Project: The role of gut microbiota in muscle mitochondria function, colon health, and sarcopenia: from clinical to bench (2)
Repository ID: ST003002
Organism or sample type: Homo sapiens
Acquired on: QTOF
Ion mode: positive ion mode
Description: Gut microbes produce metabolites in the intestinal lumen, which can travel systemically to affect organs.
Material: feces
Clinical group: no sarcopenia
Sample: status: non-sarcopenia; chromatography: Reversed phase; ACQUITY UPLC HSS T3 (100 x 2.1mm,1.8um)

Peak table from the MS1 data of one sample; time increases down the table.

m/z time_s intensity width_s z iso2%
191.107 211 3.5e2 10 - -
321.131 211 3.0e2 5 - -
230.013 212 1.2e3 3 - -
174.055 212 1.0e3 3 - -
267.120 212 8.3e2 28 - -
128.050 212 7.0e2 2 - -
407.264 212 6.1e2 3 - -
280.135 212 4.1e2 2 - -
349.212 212 3.0e2 2 - -
210.110 212 6.2e2 2 - -
106.505 212 4.3e2 2 - -
251.127 213 9.2e2 8 - -
263.089 213 6.3e2 3 - -
77.039 213 3.4e2 4 - -
193.123 213 1.1e3 3 - -
153.091 213 5.7e2 12 - -
309.095 213 5.0e2 2 - -
346.212 213 3.2e2 2 - -
345.141 214 1.2e3 3 - -
426.154 214 4.4e2 3 - -
141.055 214 4.0e2 2 - -
160.134 214 3.4e2 3 - -
133.102 214 3.3e2 3 - -
181.086 214 3.3e2 5 - -
241.191 214 1.1e3 3 - -
439.185 214 9.5e2 3 - -
253.105 214 8.4e2 4 - -
231.123 214 7.7e2 3 - -
95.049 214 6.3e2 44 - -
183.138 214 6.0e2 31 - -
124.076 214 5.3e2 2 - -
107.049 214 3.9e2 6 - -
147.117 214 2.9e2 3 - -
275.089 215 3.8e2 2 - -
213.112 215 3.2e2 12 - -
169.085 215 2.9e2 3 - -
165.129 215 2.8e2 3 - -
130.159 215 3.8e2 16 - -
269.175 216 1.2e3 3 - -
457.196 216 3.6e2 3 - -
